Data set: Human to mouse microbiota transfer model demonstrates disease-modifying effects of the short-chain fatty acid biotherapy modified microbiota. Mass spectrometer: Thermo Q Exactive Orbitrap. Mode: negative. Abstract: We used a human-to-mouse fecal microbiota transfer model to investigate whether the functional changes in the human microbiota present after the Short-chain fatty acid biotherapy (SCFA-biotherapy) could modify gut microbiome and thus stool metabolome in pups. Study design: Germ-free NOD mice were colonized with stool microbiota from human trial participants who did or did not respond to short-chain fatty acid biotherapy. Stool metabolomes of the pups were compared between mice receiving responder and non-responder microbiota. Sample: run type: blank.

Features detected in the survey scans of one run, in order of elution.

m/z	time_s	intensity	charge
162.067	1635	1.1e5	-
146.025	1635	5.6e4	-
314.246	1635	5.5e4	-
128.072	1635	5.1e4	-
115.040	1636	1.3e5	-
248.080	1636	7.1e4	-
182.009	1636	5.7e4	-
111.009	1636	5.5e4	-
297.917	1636	5.2e4	-
215.781	1636	4.7e4	-
149.061	1636	4.6e4	-
140.035	1636	4.0e4	-
138.987	1637	9.4e4	-
220.936	1637	9.0e4	-
125.024	1637	7.1e4	-
241.181	1637	5.4e4	-
135.067	1637	5.1e4	-
270.216	1637	4.3e4	-
100.988	1637	3.7e4	-
156.067	1638	5.2e4	-
315.254	1638	4.2e4	-
121.052	1639	1.4e5	-
133.052	1639	1.2e5	-
173.083	1639	7.7e4	-
483.318	1639	7.6e4	-
127.076	1639	7.3e4	-
105.000	1639	6.2e4	-
196.853	1639	5.4e4	-
106.045	1639	5.2e4	-
159.067	1640	1.5e5	-
171.067	1640	1.3e5	-
155.082	1640	1.1e5	-
177.078	1640	1.0e5	-
151.040	1640	9.3e4	-
242.220	1640	8.0e4	-
202.073	1640	7.4e4	-
144.057	1640	7.0e4	-
184.062	1640	5.4e4	-
141.092	1641	6.9e4	-
176.936	1641	6.6e4	-
624.516	1641	6.3e4	-
147.067	1642	1.5e5	-
532.257	1642	1.4e5	-
129.056	1642	1.2e5	-
160.052	1642	1.2e5	-
186.078	1642	7.2e4	-
210.079	1642	5.5e4	-
214.984	1643	1.2e5	-
167.837	1643	1.1e5	-
171.831	1643	8.9e4	-
188.492	1643	8.3e4	-
376.992	1644	1.8e5	-
120.972	1644	1.7e5	-
538.290	1644	9.7e4	-
143.082	1644	5.7e4	-
213.186	1645	1.5e5	-
169.834	1645	1.5e5	-
355.188	1645	1.4e5	-
223.134	1645	1.2e5	-
113.024	1645	7.8e4	-
140.072	1645	7.3e4	-
246.020	1646	1.7e5	-
255.205	1646	1.2e5	-
513.288	1646	1.2e5	-
256.086	1646	6.9e4	-
87.045	1646	1.1e5	-
118.009	1646	7.1e4	-
492.871	1647	1.6e5	-
371.218	1647	1.5e5	-
488.876	1647	1.5e5	-
286.177	1647	1.5e5	-
171.103	1647	1.3e5	-
91.040	1647	1.0e5	-
206.155	1648	1.3e5	-
287.161	1648	1.1e5	-
385.234	1648	9.4e4	-
194.082	1648	9.3e4	-
92.066	1648	8.0e4	-
227.166	1649	1.4e5	-
236.174	1649	1.4e5	-
293.195	1650	1.7e5	-
353.200	1650	1.7e5	-
680.505	1651	1.3e5	-
235.133	1651	1.3e5	-
103.015	1651	1.2e5	-
494.868	1651	9.0e4	-
210.150	1651	7.9e4	-
209.155	1652	1.3e5	-
239.140	1652	1.2e5	-
301.238	1652	9.0e4	-
152.072	1652	8.3e4	-
198.186	1653	1.1e5	-
100.982	1653	9.7e4	-
239.067	1654	1.7e5	-
496.303	1654	1.3e5	-
738.512	1654	1.2e5	-
213.161	1654	1.0e5	-
341.281	1654	8.2e4	-
101.061	1655	1.8e5	-
339.200	1655	1.3e5	-
266.151	1655	1.3e5	-
238.128	1655	1.1e5	-
297.153	1655	1.1e5	-
157.087	1655	8.0e4	-
128.035	1655	7.2e4	-
213.031	1656	1.7e5	-
277.144	1656	9.7e4	-
290.029	1656	9.7e4	-
714.475	1657	1.5e5	-
965.662	1657	1.3e5	-
495.292	1657	1.4e5	-
225.184	1657	1.1e5	-
89.024	1657	9.7e4	-
170.118	1658	1.1e5	-
255.283	1658	7.9e4	-
232.044	1659	1.1e5	-
225.124	1659	6.5e4	-
135.045	1659	6.3e4	-
164.035	1660	7.4e4	-
178.087	1661	9.7e4	-
100.040	1662	5.6e4	-
117.056	1663	6.9e4	-
163.062	1664	1.7e5	-
92.025	1664	1.6e5	-
131.036	1664	1.6e5	-
124.052	1664	1.4e5	-
157.051	1664	1.2e5	-
111.056	1664	1.1e5	-
171.067	1664	1.0e5	-
113.024	1664	9.6e4	-
159.067	1664	9.3e4	-
121.041	1664	6.6e4	-
118.942	1665	8.3e4	-
212.075	1665	7.3e4	-
194.082	1665	5.7e4	-
182.931	1666	6.9e4	-
223.134	1667	4.6e4	-
162.903	1668	1.1e5	-
966.664	1668	6.8e4	-
138.941	1669	7.0e4	-
143.035	1669	5.3e4	-
557.292	1669	1.0e5	-
255.197	1669	8.6e4	-
513.288	1671	9.4e4	-
103.015	1672	7.2e4	-
473.280	1672	6.9e4	-
113.024	1672	4.1e4	-
200.942	1672	4.1e4	-
783.459	1673	1.2e5	-
100.989	1673	4.0e4	-
132.057	1674	1.7e5	-
150.067	1674	1.3e5	-
163.062	1674	1.2e5	-
91.030	1674	1.1e5	-
121.052	1674	7.1e4	-
125.035	1674	5.7e4	-
225.124	1675	6.1e4	-
225.151	1676	8.1e4	-
126.905	1676	6.7e4	-
226.181	1676	5.5e4	-
256.250	1676	4.2e4	-
845.459	1677	1.1e5	-
182.009	1677	7.7e4	-
339.200	1677	6.9e4	-
721.458	1677	4.7e4	-
451.394	1678	9.5e4	-
440.860	1678	9.2e4	-
271.061	1678	8.4e4	-
619.292	1678	7.6e4	-
165.019	1678	6.1e4	-
287.161	1678	6.0e4	-
118.009	1678	5.4e4	-
180.958	1678	5.3e4	-
382.206	1679	7.1e4	-
280.236	1679	7.0e4	-
124.001	1679	4.7e4	-
579.275	1680	8.7e4	-
163.051	1680	8.4e4	-
225.152	1680	9.7e4	-
268.924	1680	9.3e4	-
135.045	1680	5.6e4	-
417.975	1680	5.4e4	-
155.083	1680	4.9e4	-
225.184	1681	6.3e4	-
286.079	1681	5.6e4	-
105.936	1682	8.5e4	-
255.277	1682	6.2e4	-
212.835	1682	6.1e4	-
164.900	1682	5.5e4	-
272.922	1683	9.0e4	-
157.087	1683	6.7e4	-
123.056	1683	5.6e4	-
220.136	1683	4.3e4	-
102.990	1683	3.9e4	-
222.915	1684	1.6e5	-
163.062	1684	5.1e4	-
356.904	1684	4.3e4	-
434.843	1685	6.2e4	-
163.113	1685	3.8e4	-
328.879	1686	1.1e5	-
